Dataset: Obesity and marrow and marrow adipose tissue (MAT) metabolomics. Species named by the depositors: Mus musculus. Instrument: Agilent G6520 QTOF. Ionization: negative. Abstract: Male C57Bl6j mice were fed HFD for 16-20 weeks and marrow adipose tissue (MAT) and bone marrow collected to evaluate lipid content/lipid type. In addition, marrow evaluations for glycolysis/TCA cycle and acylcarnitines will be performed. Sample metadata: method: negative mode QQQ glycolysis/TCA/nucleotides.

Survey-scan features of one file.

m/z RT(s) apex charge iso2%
283.3 1079 3.8e3 - -
175.0 1079 2.9e3 1 -
348.9 1079 2.4e3 1 -
426.9 1079 1.3e3 1 -
331.0 1079 1.2e3 - -
375.0 1079 1.2e3 - -
256.2 1079 1.1e3 - -
415.0 1080 1.8e3 - -
199.0 1080 1.1e3 - -
445.0 1081 2.2e3 1 -
309.1 1081 1.3e3 - -
288.9 1082 6.8e3 1 23
366.9 1082 3.8e3 1 -
199.0 1082 1.3e3 - -
270.9 1083 1.7e3 - -
133.0 1085 2.7e3 - -
171.0 1085 2.6e3 - -
784.2 1086 3.2e3 1 -
59.0 1086 1.1e3 - -
289.0 1091 3.4e3 1 -
195.8 1092 1.4e3 - -
501.3 1093 1.1e3 - -
462.3 1094 1.1e3 - -
281.2 1094 1.0e3 - -
503.3 1095 1.8e3 1 -
444.2 1095 1.3e3 - -
325.0 1096 1.9e3 1 -
407.3 1096 1.3e3 1 -
234.9 1097 3.0e3 - -
249.1 1098 1.2e3 - -
173.0 1099 7.0e3 - -
171.0 1103 1.3e3 - -
133.0 1104 1.7e3 - -
784.2 1104 1.6e3 1 -
229.0 1104 1.0e3 - -
346.1 1105 9.9e4 1 2
693.1 1105 5.7e3 1 6
715.1 1105 1.2e3 1 -
361.1 1106 1.5e4 - -
424.0 1106 4.7e3 1 10
406.0 1106 3.1e3 - -
502.0 1106 2.4e3 - -
708.1 1106 2.2e3 - -
562.0 1106 1.4e3 1 -
580.0 1106 1.0e3 - -
404.0 1108 4.3e3 - -
165.0 1108 2.0e3 - -
360.1 1108 1.8e3 - -
121.0 1109 2.3e3 - -
207.1 1109 1.5e3 - -
281.2 1109 1.1e3 - -
164.8 1114 1.0e3 - -
281.2 1114 1.0e3 - -
289.0 1117 1.5e3 - -
162.8 1118 2.9e3 - -
160.8 1119 3.5e3 - -
325.0 1121 2.3e3 - -
255.2 1122 4.4e3 - -
364.9 1122 4.2e3 - -
128.0 1122 2.0e3 - -
268.9 1122 1.7e3 - -
294.9 1122 1.2e3 - -
208.9 1124 6.9e3 - -
175.0 1124 3.1e3 - -
134.9 1124 1.0e3 - -
197.8 1125 1.6e3 - -
311.9 1125 1.3e3 - -
346.1 1131 4.1e3 - -
173.0 1134 8.1e3 - -
487.3 1134 4.9e3 - -
501.3 1136 1.2e3 - -
346.1 1141 3.1e3 - -
59.0 1142 1.4e3 - -
175.0 1143 2.9e3 - -
503.3 1143 2.0e3 - -
327.0 1144 1.0e3 - -
232.9 1145 2.0e4 - -
286.9 1145 1.2e4 1 -
433.3 1146 1.5e3 - -
293.9 1148 1.2e3 - -
173.0 1149 6.8e3 - -
346.1 1150 2.7e3 - -
173.0 1153 8.6e3 - -
462.3 1154 1.4e3 - -
365.9 1155 1.0e3 - -
346.1 1159 1.4e3 - -
175.0 1163 2.4e3 - -
272.9 1163 1.4e3 - -
362.1 1164 9.3e4 1 2
440.0 1164 5.3e3 1 13
725.1 1164 4.4e3 1 -
420.0 1164 3.5e3 - -
384.0 1164 3.5e3 1 -
194.9 1164 1.8e3 - -
747.1 1164 1.5e3 1 -
422.0 1165 1.7e3 1 -
59.0 1167 1.1e3 - -
346.1 1169 1.2e3 - -
173.0 1170 7.4e3 - -
210.9 1172 3.0e3 - -
234.9 1174 3.3e3 - -
346.9 1174 1.5e3 - -
134.9 1174 1.3e3 - -
470.3 1174 1.2e3 - -
173.0 1183 8.1e3 - -
281.2 1184 1.1e3 - -
444.2 1185 1.4e3 - -
352.9 1185 1.1e3 - -
255.2 1193 4.1e3 - -
287.9 1193 2.3e3 1 -
463.3 1193 1.9e3 - -
488.3 1193 1.8e3 - -
289.9 1193 1.1e3 - -
461.3 1195 4.4e3 1 -
292.9 1195 4.3e3 - -
310.9 1195 3.9e3 - -
233.9 1195 3.7e3 - -
489.3 1195 2.8e3 - -
325.0 1195 1.8e3 - -
370.9 1196 2.2e3 1 -
276.0 1199 1.2e3 - -
275.0 1202 7.8e4 1 3
551.0 1203 5.3e3 1 -
317.0 1204 3.3e3 1 12
361.0 1204 1.5e3 - -
573.0 1204 1.3e3 - -
297.0 1205 6.3e3 1 -
379.0 1205 1.2e3 - -
275.0 1206 8.2e4 - -
433.3 1206 1.5e3 - -
303.0 1207 1.3e3 - -
245.0 1207 1.2e3 - -
255.2 1209 4.1e3 - -
362.1 1213 1.2e3 - -
743.1 1217 8.8e3 - -
173.0 1217 6.3e3 - -
173.0 1217 2.1e3 - -
558.1 1220 3.5e3 1 -
291.1 1220 2.2e3 - -
215.0 1220 1.3e3 - -
764.1 1221 1.2e4 1 8
620.0 1222 1.1e5 1 5
742.1 1222 8.6e4 1 7
621.0 1222 2.0e4 1 4
309.5 1222 6.5e3 - -
802.0 1222 3.9e3 1 13
753.1 1222 2.3e3 1 -
642.0 1222 2.1e3 1 -
753.6 1222 1.2e3 - -
780.0 1222 1.1e3 - -
134.0 1222 1.1e3 - -
373.0 1224 9.9e3 1 12
372.0 1224 2.5e3 - -
379.0 1224 1.9e3 - -
450.9 1224 1.8e3 1 -
310.0 1224 1.3e3 - -
743.1 1225 1.6e4 1 -
489.3 1225 1.9e3 - -
411.1 1225 1.9e3 1 -
197.0 1226 1.9e4 - -
111.0 1226 1.3e4 1 -
295.0 1226 4.7e3 1 -
294.0 1226 1.8e3 - -
147.0 1226 1.2e3 - -
191.0 1227 1.1e5 1 2
622.0 1227 2.7e3 - -
116.0 1227 2.1e3 - -
301.0 1227 1.1e3 - -
129.0 1228 2.9e3 - -
372.0 1230 1.6e3 - -
373.0 1231 6.0e3 - -
197.0 1232 1.2e4 - -
275.0 1234 1.9e3 - -
489.3 1236 2.1e3 - -
197.8 1236 1.3e3 - -
372.0 1236 1.3e3 - -
160.8 1238 2.4e3 - -
185.0 1239 3.3e3 - -
743.1 1244 1.2e3 - -
325.0 1248 1.5e3 - -
407.3 1249 1.3e3 - -
742.1 1254 2.0e3 1 -
197.0 1254 1.8e3 - -
275.0 1254 1.1e3 - -
620.0 1255 2.6e3 - -
234.9 1257 2.9e3 - -
346.9 1258 1.2e3 - -
195.8 1262 1.0e3 - -
489.3 1268 2.6e3 - -
287.9 1268 2.3e3 - -
162.8 1268 2.1e3 - -
322.9 1278 5.0e3 1 -
79.0 1278 3.6e3 - -
156.9 1278 1.3e3 - -
167.0 1279 8.5e3 1 7
245.0 1279 3.7e3 1 -
226.9 1279 2.5e3 - -
400.9 1279 2.3e3 1 -
149.0 1279 2.1e3 - -
478.9 1279 1.2e3 - -
